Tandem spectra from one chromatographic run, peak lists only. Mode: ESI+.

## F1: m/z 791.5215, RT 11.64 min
{"mz": [185.0408, 313.2744, 314.2829, 315.1938, 317.2104, 475.3240, 497.3087, 498.3108, 499.3136, 533.2696, 534.2753, 535.2899, 789.5128, 791.5276],
 "h": [25, 61, 21, 117, 22, 22, 347, 127, 29, 67, 20, 60, 723, 1000]}

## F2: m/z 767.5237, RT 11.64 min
{"mz": [177.1266, 178.1288, 257.1877, 293.2113, 313.2728, 314.2762, 500.3986, 587.4653, 588.4698, 589.4696, 605.4730, 764.6384, 765.5477, 765.6153],
 "h": [445, 118, 113, 119, 1000, 168, 89, 894, 350, 181, 169, 151, 329, 100]}

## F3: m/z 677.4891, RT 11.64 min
{"mz": [169.1954, 217.1323, 221.1629, 258.1910, 279.0880, 379.2480, 397.2502, 477.3047, 618.4058, 674.3998, 674.4642, 675.4763, 675.7921, 677.4946],
 "h": [81, 81, 88, 81, 125, 110, 109, 104, 92, 86, 129, 101, 88, 1000]}

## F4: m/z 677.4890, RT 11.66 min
{"mz": [141.0527, 143.0856, 169.0634, 179.0655, 189.0937, 219.0934, 297.0988, 557.3970, 617.3997, 661.0684, 674.3771, 674.4807, 675.4719, 677.4927],
 "h": [61, 56, 87, 59, 75, 62, 56, 65, 70, 54, 64, 57, 80, 1000]}

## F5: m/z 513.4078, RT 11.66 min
{"mz": [134.0974, 188.1104, 210.1284, 217.1557, 276.1805, 278.1920, 364.1869, 433.2623, 496.3729, 511.3628, 511.7730, 513.4110],
 "h": [69, 120, 58, 77, 52, 76, 94, 84, 89, 747, 78, 1000]}

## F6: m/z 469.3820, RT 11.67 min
{"mz": [413.2757, 467.4169, 469.3867],
 "h": [74, 57, 1000]}

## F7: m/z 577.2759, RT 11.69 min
{"mz": [288.2432, 421.2401, 422.2393, 461.1816, 476.2272, 489.2385, 503.2463, 504.2446, 549.2853, 550.2861, 574.5153, 575.2700, 575.4141, 577.2786],
 "h": [103, 131, 139, 79, 103, 82, 339, 96, 553, 234, 157, 85, 194, 1000]}

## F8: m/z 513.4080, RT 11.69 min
{"mz": [133.1027, 134.1000, 135.1178, 188.0558, 194.1759, 207.0991, 392.6606, 413.2642, 427.3297, 461.9807, 505.2742, 511.3579, 513.4120],
 "h": [62, 74, 59, 50, 44, 106, 68, 100, 79, 67, 69, 207, 1000]}

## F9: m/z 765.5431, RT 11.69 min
{"mz": [146.1118, 171.1176, 184.0724, 227.1986, 283.1267, 313.2704, 349.2313, 500.3925, 587.4698, 750.5798, 751.6005, 763.4701, 763.5184, 765.5443],
 "h": [165, 89, 97, 85, 81, 114, 95, 238, 285, 90, 93, 139, 87, 1000]}

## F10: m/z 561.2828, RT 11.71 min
{"mz": [445.1993, 461.2218, 473.2357, 474.2391, 505.2546, 506.2665, 518.2664, 532.2451, 533.2538, 534.2581, 535.2504, 558.4250, 559.5543, 561.2849],
 "h": [47, 29, 40, 122, 39, 26, 26, 31, 174, 112, 33, 26, 99, 1000]}

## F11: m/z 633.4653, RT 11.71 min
{"mz": [223.1385, 283.1665, 311.2216, 507.2725, 534.2620, 535.2708, 536.2778, 561.2826, 577.4500, 605.3405, 630.4375, 631.3609, 631.4479, 633.4688],
 "h": [58, 45, 65, 49, 56, 56, 59, 51, 74, 56, 56, 62, 66, 1000]}

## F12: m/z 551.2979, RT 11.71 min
{"mz": [421.1964, 422.2477, 435.2172, 436.2158, 450.2365, 451.2332, 477.2631, 495.2727, 522.3053, 523.3049, 524.3116, 549.2737, 549.4752, 551.3002],
 "h": [98, 95, 99, 56, 122, 60, 85, 78, 69, 373, 91, 63, 93, 1000]}

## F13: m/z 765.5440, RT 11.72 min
{"mz": [184.0737, 257.2508, 259.2145, 283.1152, 313.2707, 475.3709, 587.4650, 588.4674, 732.5704, 750.5829, 761.4988, 762.4670, 763.4579, 765.5486],
 "h": [91, 105, 74, 72, 225, 77, 115, 94, 73, 108, 71, 69, 114, 1000]}

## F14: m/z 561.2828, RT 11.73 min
{"mz": [460.2238, 461.2305, 473.2350, 474.2404, 505.2587, 506.2628, 518.2589, 532.2507, 533.2562, 534.2593, 535.2673, 535.3004, 559.5568, 561.2864],
 "h": [18, 25, 33, 50, 16, 17, 20, 24, 210, 90, 28, 21, 33, 1000]}

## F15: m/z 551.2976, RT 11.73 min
{"mz": [188.0478, 435.2188, 436.2235, 450.2469, 451.2455, 477.2702, 495.2719, 507.2772, 508.2831, 522.2958, 523.3073, 524.3114, 549.2993, 551.3014],
 "h": [59, 154, 77, 199, 82, 87, 135, 79, 73, 115, 431, 163, 74, 1000]}

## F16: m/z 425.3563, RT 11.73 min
{"mz": [110.0641, 134.0953, 183.1121, 241.2040, 299.2733, 367.1687, 408.4210, 423.2076, 423.3064, 425.3603],
 "h": [32, 31, 32, 48, 28, 38, 35, 27, 61, 1000]}

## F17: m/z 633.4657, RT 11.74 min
{"mz": [184.1113, 191.1945, 200.1018, 293.2252, 346.2506, 357.2520, 561.2788, 562.2964, 577.4612, 630.9584, 631.3318, 631.4396, 631.5425, 633.4699],
 "h": [35, 35, 46, 44, 37, 35, 111, 38, 41, 36, 35, 37, 47, 1000]}

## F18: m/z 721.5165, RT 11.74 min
{"mz": [146.1144, 264.2648, 315.1076, 333.0977, 443.2997, 534.2453, 535.2626, 718.3989, 718.5554, 718.5754, 719.3508, 719.3818, 719.4755, 721.5233],
 "h": [38, 42, 36, 33, 37, 39, 37, 37, 43, 48, 33, 58, 53, 1000]}

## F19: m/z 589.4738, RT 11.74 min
{"mz": [112.0530, 166.1437, 211.0553, 214.1424, 241.1975, 313.2739, 314.2841, 333.2422, 461.2269, 463.2981, 481.2912, 573.4843, 587.2661, 587.4420],
 "h": [135, 150, 148, 148, 187, 1000, 214, 224, 172, 135, 165, 148, 196, 184]}

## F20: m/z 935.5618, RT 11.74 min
{"mz": [280.1960, 311.2712, 374.1682, 497.3095, 529.2189, 563.2869, 563.5087, 655.2827, 659.3555, 679.3290, 773.4940, 919.5181, 932.6147, 935.5685],
 "h": [44, 45, 46, 68, 45, 41, 48, 43, 110, 104, 55, 50, 46, 1000]}

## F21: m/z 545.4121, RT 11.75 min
{"mz": [105.0684, 186.1164, 205.0864, 235.1758, 293.1360, 369.3574, 389.2389, 396.3584, 419.2827, 535.2749, 543.3778, 543.4396, 543.7663, 545.4149],
 "h": [70, 61, 56, 78, 47, 52, 41, 54, 72, 43, 86, 71, 44, 1000]}

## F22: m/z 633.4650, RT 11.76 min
{"mz": [105.0675, 171.0640, 461.2397, 489.4924, 507.3314, 546.2680, 561.2863, 562.2851, 563.2978, 589.2717, 630.4481, 630.5050, 631.4446, 633.4700],
 "h": [38, 35, 67, 35, 38, 34, 248, 75, 60, 28, 29, 37, 48, 1000]}

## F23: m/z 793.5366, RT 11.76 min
{"mz": [184.0775, 202.0446, 411.1964, 457.3080, 475.3192, 497.3090, 498.3128, 499.3100, 537.3120, 619.8524, 775.5422, 790.5125, 791.5314, 793.5437],
 "h": [38, 34, 45, 48, 43, 119, 84, 40, 100, 35, 37, 34, 285, 1000]}

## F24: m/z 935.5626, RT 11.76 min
{"mz": [131.0856, 314.2711, 590.4789, 591.4805, 659.3467, 659.4184, 660.3619, 679.3288, 733.8367, 773.5118, 774.5190, 931.5851, 932.9641, 935.5703],
 "h": [38, 57, 42, 45, 95, 41, 82, 80, 40, 38, 41, 48, 51, 1000]}

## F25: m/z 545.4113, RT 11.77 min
{"mz": [142.0596, 146.1216, 219.0974, 259.2404, 381.3961, 419.2646, 475.1967, 477.8288, 517.7975, 543.3972, 545.4160],
 "h": [50, 65, 62, 55, 52, 39, 43, 56, 61, 121, 1000]}

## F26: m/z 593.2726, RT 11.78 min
{"mz": [313.2737, 335.2542, 420.2299, 421.2371, 503.2450, 504.2462, 521.2941, 549.2864, 550.2878, 561.2893, 565.2845, 590.4462, 591.4461, 593.2774],
 "h": [46, 50, 79, 53, 497, 173, 35, 239, 66, 42, 41, 80, 39, 1000]}

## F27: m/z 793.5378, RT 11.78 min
{"mz": [184.0712, 239.2377, 294.1245, 319.2274, 454.3573, 497.3096, 498.3127, 537.3001, 538.3035, 593.4949, 609.2626, 637.2844, 791.5361, 793.5446],
 "h": [32, 28, 27, 35, 26, 200, 65, 64, 47, 32, 30, 25, 87, 1000]}

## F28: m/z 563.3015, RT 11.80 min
{"mz": [433.2037, 434.2467, 435.2556, 436.2587, 447.2198, 448.2227, 461.2354, 462.2395, 507.2767, 517.2607, 534.2642, 535.3001, 536.3065, 563.3067],
 "h": [67, 78, 255, 71, 210, 60, 103, 58, 80, 57, 99, 322, 117, 1000]}

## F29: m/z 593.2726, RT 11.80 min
{"mz": [313.2741, 420.2329, 421.2372, 475.2468, 488.2237, 503.2458, 504.2492, 505.2478, 521.2889, 549.2877, 550.2893, 565.2812, 590.4451, 593.2781],
 "h": [30, 51, 53, 23, 23, 498, 192, 39, 27, 155, 65, 34, 31, 1000]}

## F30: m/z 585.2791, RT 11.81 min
{"mz": [89.0599, 177.0891, 313.2712, 315.1788, 333.2437, 441.3226, 442.3207, 463.4065, 475.1890, 567.4514, 583.2727, 583.3940, 583.5096, 585.2825],
 "h": [85, 168, 88, 90, 126, 112, 100, 87, 84, 115, 104, 118, 122, 1000]}

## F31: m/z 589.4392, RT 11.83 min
{"mz": [313.2737, 420.2308, 421.2370, 475.2509, 488.2243, 492.2122, 503.2450, 504.2455, 505.2206, 521.2903, 549.2856, 550.2888, 565.2781, 589.4442],
 "h": [56, 81, 48, 63, 47, 47, 1000, 156, 49, 66, 365, 46, 108, 655]}

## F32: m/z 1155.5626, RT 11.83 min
{"mz": [195.1502, 414.4203, 549.3228, 561.8155, 562.3000, 563.2994, 563.3663, 564.3027, 565.3098, 566.3163, 616.2602, 1153.6548, 1153.7303],
 "h": [65, 49, 65, 64, 43, 1000, 120, 346, 129, 51, 43, 68, 59]}

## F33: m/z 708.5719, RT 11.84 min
{"mz": [137.1018, 159.1187, 203.1590, 275.9743, 454.2173, 456.3753, 474.3812, 532.2372, 619.4962, 695.2598, 705.4689, 706.4933, 706.5819, 708.5758],
 "h": [103, 84, 91, 84, 86, 87, 94, 97, 88, 84, 143, 90, 143, 1000]}

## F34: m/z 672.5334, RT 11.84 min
{"mz": [197.1976, 371.1775, 403.2290, 437.2960, 529.3698, 608.5065, 655.5086, 656.5200, 669.4357, 669.5257, 670.3205, 670.4772, 670.5612, 672.5425],
 "h": [307, 297, 401, 380, 703, 297, 573, 406, 359, 427, 391, 406, 521, 1000]}

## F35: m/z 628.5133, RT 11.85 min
{"mz": [200.1314, 214.1441, 256.1901, 291.2018, 313.2818, 359.2468, 485.3430, 486.3498, 487.3448, 535.2679, 611.4892, 625.2745, 626.4130, 626.5246],
 "h": [594, 287, 268, 257, 283, 1000, 579, 502, 272, 318, 329, 291, 303, 410]}

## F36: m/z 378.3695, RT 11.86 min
{"mz": [143.9064, 167.1317, 168.1381, 169.1361, 182.1530, 237.1228, 308.2941, 308.3276, 309.2979, 376.3539, 378.3726],
 "h": [54, 44, 115, 68, 53, 61, 136, 53, 75, 47, 1000]}

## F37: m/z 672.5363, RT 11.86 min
{"mz": [200.1992, 209.1251, 247.2013, 325.1741, 326.1599, 335.2180, 421.2481, 655.5200, 662.5583, 669.3199, 669.4343, 669.6190, 670.4088, 672.5358],
 "h": [348, 300, 381, 400, 390, 452, 376, 300, 395, 853, 333, 314, 324, 1000]}

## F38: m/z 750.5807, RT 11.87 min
{"mz": [163.1109, 236.1481, 313.2741, 456.3680, 474.3798, 475.3798, 496.3622, 497.3688, 512.3601, 513.3575, 734.5902, 735.5978, 736.5933, 750.5879],
 "h": [85, 285, 205, 129, 377, 203, 412, 93, 332, 154, 736, 255, 98, 1000]}

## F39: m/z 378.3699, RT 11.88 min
{"mz": [168.1371, 205.0839, 278.2954, 308.2919, 361.3142, 376.2514, 376.2869, 376.3700, 378.3718],
 "h": [88, 65, 63, 147, 46, 83, 50, 54, 1000]}

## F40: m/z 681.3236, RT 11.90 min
{"mz": [465.2271, 480.2524, 503.2452, 504.2451, 549.2849, 550.2889, 575.2664, 593.2770, 594.2789, 595.2823, 649.2991, 677.4951, 678.4984, 681.3291],
 "h": [229, 144, 185, 125, 347, 113, 132, 1000, 387, 96, 90, 94, 98, 896]}

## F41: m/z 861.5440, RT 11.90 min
{"mz": [149.0585, 163.1102, 415.1738, 416.1757, 471.2365, 472.2393, 527.3016, 528.2996, 637.2966, 693.3627, 694.3658, 731.4078, 749.4225, 750.4247],
 "h": [254, 216, 878, 375, 1000, 262, 940, 272, 209, 442, 255, 242, 438, 297]}

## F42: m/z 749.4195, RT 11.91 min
{"mz": [163.1128, 236.1477, 278.2289, 456.3715, 471.2373, 474.3778, 496.3591, 497.3683, 512.3576, 513.3528, 734.5978, 735.5979, 745.4905, 746.5765],
 "h": [215, 587, 188, 361, 290, 660, 508, 345, 385, 277, 1000, 438, 195, 186]}

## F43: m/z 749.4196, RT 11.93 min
{"mz": [236.1492, 383.2086, 415.1772, 457.3646, 474.3764, 475.3774, 496.3658, 512.3588, 513.3597, 527.2963, 730.5894, 734.5933, 735.5950, 746.4745],
 "h": [453, 169, 220, 177, 564, 226, 323, 383, 185, 274, 152, 1000, 313, 169]}

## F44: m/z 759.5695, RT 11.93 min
{"mz": [184.0701, 219.0917, 283.1721, 423.1984, 498.8448, 500.3888, 535.3395, 536.3192, 647.4471, 648.4590, 696.5455, 756.5661, 757.5728, 759.5737],
 "h": [66, 59, 84, 60, 61, 55, 62, 60, 178, 225, 66, 70, 60, 1000]}

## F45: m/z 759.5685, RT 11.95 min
{"mz": [184.0741, 303.2153, 323.2159, 535.3225, 536.3246, 543.7529, 575.8846, 647.4528, 648.4480, 649.4674, 756.5787, 757.4849, 757.5752, 759.5741],
 "h": [80, 56, 56, 109, 90, 57, 56, 372, 108, 61, 60, 77, 53, 1000]}

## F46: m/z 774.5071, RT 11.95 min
{"mz": [192.1061, 277.1042, 288.1583, 295.1155, 306.1745, 314.2817, 334.1628, 504.2654, 602.3804, 714.4918, 715.4969, 772.4969, 772.5185, 774.5107],
 "h": [97, 95, 103, 134, 92, 87, 127, 86, 104, 85, 124, 110, 195, 1000]}

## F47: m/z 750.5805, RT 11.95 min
{"mz": [237.1570, 334.1679, 474.3839, 494.3400, 496.3704, 512.3553, 513.3641, 514.3596, 734.5950, 746.4858, 747.5175, 747.5609, 748.5438, 750.5889],
 "h": [140, 112, 189, 112, 287, 449, 117, 112, 397, 113, 119, 253, 127, 1000]}

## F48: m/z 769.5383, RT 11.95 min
{"mz": [109.1035, 179.1434, 277.2169, 313.2743, 314.2777, 587.4645, 588.4633, 589.4836, 590.4824, 591.4966, 606.4814, 607.4936, 767.5794, 769.5417],
 "h": [179, 316, 187, 1000, 219, 246, 189, 881, 328, 145, 159, 190, 224, 218]}

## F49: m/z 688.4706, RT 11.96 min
{"mz": [205.0851, 223.0959, 233.0816, 251.0917, 269.1032, 270.1017, 459.2724, 519.2942, 571.3976, 576.3502, 579.3060, 631.4197, 686.4594, 688.4763],
 "h": [245, 156, 360, 1000, 728, 197, 153, 160, 259, 176, 169, 310, 227, 661]}

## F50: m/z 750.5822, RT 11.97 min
{"mz": [144.1036, 181.0508, 236.1493, 261.1484, 456.3666, 474.3809, 494.3481, 496.3635, 512.3579, 513.3566, 734.5945, 735.5964, 747.5516, 750.5873],
 "h": [127, 111, 280, 116, 187, 313, 141, 208, 565, 185, 205, 118, 110, 1000]}

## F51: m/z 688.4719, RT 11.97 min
{"mz": [187.0758, 205.0855, 223.0973, 233.0811, 251.0911, 269.1021, 325.1642, 347.1469, 459.2696, 628.4562, 631.4229, 632.4187, 686.4519, 688.4733],
 "h": [293, 220, 240, 538, 830, 693, 482, 217, 208, 224, 398, 172, 292, 1000]}

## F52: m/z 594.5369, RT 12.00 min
{"mz": [166.1475, 173.1316, 214.1447, 270.2109, 325.2597, 334.2439, 352.2524, 503.2442, 591.3903, 591.4406, 591.5370, 592.3869, 592.4709, 594.5429],
 "h": [435, 233, 337, 435, 622, 296, 319, 252, 401, 312, 252, 271, 353, 1000]}

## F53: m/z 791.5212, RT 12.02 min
{"mz": [135.0615, 146.1168, 184.0700, 303.1494, 386.1815, 497.3092, 498.3083, 511.2750, 512.2763, 571.2545, 591.4952, 788.5526, 789.5122, 791.5237],
 "h": [62, 82, 82, 60, 60, 187, 92, 69, 123, 68, 72, 110, 187, 1000]}

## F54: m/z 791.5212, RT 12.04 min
{"mz": [184.0729, 295.1107, 307.2491, 313.2782, 317.2067, 372.1895, 497.3051, 498.3090, 535.2855, 656.5663, 707.5536, 788.5512, 789.5084, 791.5273],
 "h": [68, 50, 49, 56, 130, 48, 192, 83, 89, 47, 50, 48, 120, 1000]}

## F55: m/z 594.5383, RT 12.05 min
{"mz": [215.1509, 283.2149, 325.2586, 326.2603, 455.3409, 477.2275, 478.2284, 479.2378, 549.2540, 549.2853, 578.2841, 591.8867, 592.4554, 594.5423],
 "h": [286, 245, 267, 190, 220, 1000, 267, 209, 237, 212, 342, 209, 488, 997]}

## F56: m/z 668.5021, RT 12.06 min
{"mz": [134.0934, 167.0577, 182.0836, 193.0885, 251.0982, 308.1481, 309.1591, 490.2510, 494.3524, 593.2430, 606.5017, 651.4822, 665.4719, 668.5089],
 "h": [59, 49, 66, 51, 66, 95, 74, 46, 61, 66, 54, 57, 91, 1000]}

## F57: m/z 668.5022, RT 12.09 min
{"mz": [173.1767, 308.1499, 368.2359, 463.2560, 529.3636, 606.5076, 610.4697, 650.5021, 651.5081, 653.2474, 665.4684, 666.3759, 666.5096, 668.5079],
 "h": [17, 21, 17, 20, 21, 26, 21, 31, 22, 17, 31, 21, 26, 1000]}

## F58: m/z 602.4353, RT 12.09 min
{"mz": [161.0605, 207.0653, 225.0758, 299.1488, 321.1283, 411.2742, 433.2531, 489.3116, 493.2772, 545.3802, 546.3843, 561.2902, 600.4243, 602.4401],
 "h": [115, 367, 1000, 100, 95, 138, 298, 100, 260, 645, 141, 111, 178, 781]}

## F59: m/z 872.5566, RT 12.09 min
{"mz": [308.1597, 344.1848, 345.1903, 372.1774, 390.1895, 533.2516, 534.2585, 535.2638, 592.2634, 592.3391, 593.2741, 594.2794, 595.2814, 872.5596],
 "h": [115, 102, 135, 192, 119, 156, 185, 157, 453, 112, 774, 278, 188, 1000]}

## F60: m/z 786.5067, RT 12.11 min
{"mz": [122.0923, 165.1316, 300.1618, 346.1673, 347.1628, 421.2332, 511.2695, 512.2702, 554.3426, 726.4882, 727.5032, 771.4868, 782.6254, 786.5115],
 "h": [99, 107, 98, 159, 94, 86, 239, 208, 93, 160, 94, 131, 89, 1000]}

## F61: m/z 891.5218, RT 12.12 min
{"mz": [245.1956, 509.2610, 537.2412, 538.2510, 539.2615, 567.2535, 568.2727, 610.2514, 611.2435, 887.5728, 888.5819, 889.5422, 889.6566, 891.5314],
 "h": [120, 151, 179, 1000, 211, 223, 122, 153, 253, 188, 105, 342, 150, 354]}

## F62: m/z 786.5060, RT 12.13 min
{"mz": [184.0733, 282.1539, 300.1577, 318.1680, 328.1530, 346.1632, 493.2693, 510.2593, 511.2705, 512.2707, 726.4944, 727.5256, 771.4835, 786.5118],
 "h": [88, 145, 187, 120, 130, 264, 92, 72, 593, 112, 153, 72, 181, 1000]}

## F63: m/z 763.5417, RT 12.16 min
{"mz": [184.0730, 300.1642, 451.3175, 482.3852, 485.2865, 500.3898, 501.3946, 600.3499, 647.4497, 744.4208, 759.5717, 760.5779, 761.5807, 763.5472],
 "h": [37, 36, 49, 36, 34, 66, 35, 43, 43, 62, 160, 188, 97, 1000]}

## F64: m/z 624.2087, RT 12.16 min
{"mz": [296.2606, 311.2949, 467.1286, 480.1440, 494.1518, 495.1559, 496.1538, 497.1583, 498.1684, 522.1536, 595.1801, 597.2231, 610.5427, 624.2130],
 "h": [276, 136, 182, 149, 1000, 409, 311, 277, 156, 180, 255, 135, 136, 692]}

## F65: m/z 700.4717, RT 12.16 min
{"mz": [124.0376, 247.1492, 261.1086, 265.1128, 292.1607, 293.1530, 302.1408, 317.1818, 320.1503, 321.1553, 528.3271, 640.4510, 698.5751, 700.4747],
 "h": [67, 70, 74, 76, 84, 72, 137, 92, 200, 68, 102, 90, 76, 1000]}

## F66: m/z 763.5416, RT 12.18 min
{"mz": [105.0690, 146.1131, 236.1497, 300.1614, 451.3171, 452.3210, 500.4000, 511.2632, 647.4516, 648.4547, 759.5757, 760.5833, 761.5894, 763.5471],
 "h": [37, 28, 37, 31, 70, 28, 32, 25, 25, 46, 142, 200, 74, 1000]}

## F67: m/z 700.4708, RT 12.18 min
{"mz": [228.1328, 256.1350, 274.1444, 292.1567, 302.1437, 320.1495, 321.1513, 416.2037, 528.3307, 588.3488, 640.4537, 641.4645, 698.4555, 700.4755],
 "h": [65, 66, 88, 66, 77, 240, 74, 78, 212, 71, 205, 95, 64, 1000]}

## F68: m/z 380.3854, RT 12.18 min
{"mz": [193.1935, 254.2499, 308.2941, 310.3127, 311.3065, 320.0589, 321.1521, 334.3463, 352.3612, 378.0947, 378.3742, 380.3890],
 "h": [58, 69, 96, 56, 40, 58, 63, 46, 41, 58, 599, 1000]}

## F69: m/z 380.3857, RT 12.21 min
{"mz": [123.0073, 125.1362, 188.0531, 308.2809, 310.3079, 353.3576, 378.1727, 378.3295, 378.3730, 380.3892],
 "h": [60, 64, 47, 38, 69, 50, 102, 38, 536, 1000]}

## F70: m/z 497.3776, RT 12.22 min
{"mz": [109.0649, 137.0621, 153.0568, 181.0506, 182.0257, 182.0481, 188.0804, 199.0592, 255.1210, 455.3143, 479.2379, 480.4156, 495.2468, 495.3307],
 "h": [315, 120, 244, 1000, 82, 240, 74, 346, 388, 74, 80, 128, 133, 133]}

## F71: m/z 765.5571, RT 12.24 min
{"mz": [134.0900, 236.1474, 284.1728, 313.2687, 388.2411, 388.2756, 439.1980, 467.2837, 500.4030, 607.4926, 649.4454, 761.5790, 763.5461, 765.5620],
 "h": [70, 87, 62, 119, 66, 127, 62, 65, 151, 61, 69, 123, 1000, 450]}

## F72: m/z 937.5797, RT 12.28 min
{"mz": [159.1186, 313.2624, 487.3136, 659.3632, 660.3520, 662.3682, 681.3466, 775.5350, 776.5486, 933.6009, 935.5450, 935.6517, 935.7652, 937.5884],
 "h": [44, 47, 43, 113, 98, 51, 73, 55, 77, 63, 41, 61, 41, 1000]}

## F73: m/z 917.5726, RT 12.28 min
{"mz": [503.2425, 565.2361, 577.2887, 579.2618, 580.2676, 591.2557, 637.3046, 639.2759, 640.2793, 913.6929, 914.5865, 914.6910, 915.6030, 917.5785],
 "h": [128, 222, 124, 281, 290, 156, 189, 427, 212, 269, 130, 157, 440, 1000]}

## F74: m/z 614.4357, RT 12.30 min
{"mz": [148.0766, 175.1451, 337.1552, 372.1822, 390.1896, 391.1891, 446.2514, 502.3138, 503.3168, 574.2734, 576.2767, 611.2773, 612.4934, 614.4382],
 "h": [27, 34, 30, 33, 129, 30, 41, 361, 136, 31, 34, 32, 41, 1000]}

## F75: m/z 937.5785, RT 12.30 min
{"mz": [313.2709, 314.2752, 315.2823, 347.0937, 538.2394, 568.2491, 592.4957, 659.3606, 660.3622, 682.3521, 775.5389, 935.5755, 935.7114, 937.5845],
 "h": [26, 49, 34, 37, 26, 26, 28, 111, 41, 43, 36, 26, 37, 1000]}

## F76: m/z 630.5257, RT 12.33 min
{"mz": [95.0888, 102.0552, 114.0541, 234.2233, 276.2319, 294.2419, 300.2894, 312.2518, 313.2621, 330.2626, 594.5100, 612.5183, 613.5245, 630.5295],
 "h": [61, 194, 110, 66, 85, 166, 113, 269, 65, 104, 64, 270, 154, 1000]}

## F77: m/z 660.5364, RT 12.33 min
{"mz": [147.1162, 197.1896, 222.2266, 265.2137, 292.2274, 293.2132, 310.2374, 311.2197, 312.2205, 328.2429, 642.5318, 643.5283, 658.5814, 660.5397],
 "h": [143, 172, 208, 176, 201, 142, 182, 422, 140, 146, 248, 183, 217, 1000]}

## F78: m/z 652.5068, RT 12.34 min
{"mz": [122.0938, 181.1576, 297.2030, 372.1321, 378.2225, 508.2477, 594.4457, 649.3600, 649.4387, 649.4737, 649.6038, 650.4702, 650.5202, 652.5119],
 "h": [49, 98, 48, 62, 43, 39, 41, 42, 66, 111, 53, 55, 105, 1000]}

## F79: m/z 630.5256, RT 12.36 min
{"mz": [102.0547, 114.0538, 234.2207, 267.2308, 294.2416, 295.2434, 300.2903, 312.2516, 330.2657, 594.5120, 612.5172, 613.5236, 614.5287, 630.5306],
 "h": [70, 76, 71, 70, 156, 67, 100, 234, 107, 138, 310, 162, 78, 1000]}

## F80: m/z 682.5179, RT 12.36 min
{"mz": [165.1277, 194.1070, 219.0964, 357.2749, 373.2304, 391.2559, 446.3826, 605.4760, 664.5099, 679.5223, 680.4177, 680.5789, 680.6334, 682.5237],
 "h": [44, 31, 41, 30, 48, 36, 36, 31, 38, 51, 30, 40, 41, 1000]}

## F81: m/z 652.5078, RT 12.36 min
{"mz": [135.0927, 145.1002, 157.0922, 169.1723, 181.1586, 201.1158, 374.2301, 446.3383, 453.3557, 636.5042, 643.6665, 649.4539, 650.4500, 652.5125],
 "h": [27, 42, 31, 35, 55, 37, 36, 36, 28, 27, 38, 119, 110, 1000]}

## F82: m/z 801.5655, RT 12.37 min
{"mz": [105.0685, 134.0960, 146.1169, 302.0667, 516.6174, 517.2621, 535.2722, 543.2474, 571.4117, 636.5238, 799.4332, 799.5445, 799.6309, 801.5737],
 "h": [97, 104, 80, 82, 84, 122, 86, 103, 78, 82, 103, 142, 150, 1000]}

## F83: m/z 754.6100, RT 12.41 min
{"mz": [181.0504, 209.0769, 227.1973, 235.0600, 253.0695, 383.2041, 384.2107, 474.3742, 530.4142, 535.3301, 647.4481, 751.5654, 752.5146, 752.6039],
 "h": [910, 748, 737, 334, 646, 428, 357, 342, 342, 511, 808, 538, 605, 1000]}

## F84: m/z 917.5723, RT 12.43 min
{"mz": [503.2459, 565.2457, 566.2442, 577.2837, 579.2632, 580.2682, 591.2580, 592.2675, 607.2610, 637.3046, 639.2816, 914.5945, 915.6079, 917.5800],
 "h": [202, 310, 173, 185, 572, 352, 316, 156, 222, 228, 459, 156, 345, 1000]}

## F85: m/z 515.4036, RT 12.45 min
{"mz": [193.1204, 194.1234, 237.1102, 238.1144, 471.4164, 472.4235, 515.4078],
 "h": [866, 78, 677, 63, 24, 18, 1000]}

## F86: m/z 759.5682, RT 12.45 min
{"mz": [423.2010, 515.4117, 535.3276, 536.3311, 537.3414, 581.3130, 582.3074, 647.4473, 648.4514, 649.4652, 744.5387, 757.5450, 757.6239, 759.5746],
 "h": [35, 21, 109, 39, 26, 43, 49, 166, 83, 36, 22, 126, 37, 1000]}

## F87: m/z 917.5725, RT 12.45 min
{"mz": [521.2430, 565.2458, 579.2598, 580.2626, 592.2574, 607.2638, 636.2986, 637.3108, 638.2968, 639.2752, 640.2855, 914.6036, 915.5995, 917.5808],
 "h": [128, 364, 216, 236, 138, 181, 131, 114, 161, 326, 185, 144, 362, 1000]}

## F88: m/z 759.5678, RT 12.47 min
{"mz": [170.0946, 423.1966, 511.2749, 535.3242, 536.3260, 537.3517, 581.3034, 582.3193, 647.4517, 648.4613, 649.4579, 757.3925, 757.5407, 759.5740],
 "h": [22, 32, 21, 104, 63, 22, 38, 20, 285, 95, 32, 30, 78, 1000]}

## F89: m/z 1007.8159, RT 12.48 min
{"mz": [152.1449, 193.1197, 218.1479, 237.1097, 238.1108, 329.2159, 342.2456, 366.2782, 515.4066, 516.4075, 517.4107, 590.4420, 591.2572, 1005.7402],
 "h": [71, 526, 73, 219, 130, 64, 84, 84, 1000, 225, 56, 72, 64, 96]}

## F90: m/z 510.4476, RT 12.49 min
{"mz": [109.1009, 127.1094, 134.0973, 173.1107, 193.1211, 197.1163, 198.1221, 205.1979, 215.1285, 216.1275, 237.1104, 469.3301, 489.8158, 490.4601],
 "h": [221, 184, 184, 175, 579, 1000, 226, 126, 396, 148, 347, 230, 117, 128]}

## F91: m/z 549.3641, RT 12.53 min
{"mz": [105.0698, 227.0801, 228.0826, 229.0784, 257.1331, 262.2480, 271.0715, 272.0694, 273.0707, 530.4597, 532.4666, 533.4717, 546.4050, 549.3698],
 "h": [117, 702, 78, 138, 83, 93, 1000, 102, 161, 99, 99, 144, 132, 138]}

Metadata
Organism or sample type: Cyanobacteria
Mass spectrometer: maXis
Preparation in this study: Crude extracts of field-collected cyanobacteria analysed by LC-MS/MS on a Bruker maXis instrument.
Method: maXis LC-MS/MS
Material: field-collected marine cyanobacteria crude extract
Title: Marine Cyanobacteria of Panamanian and Red Sea Origin
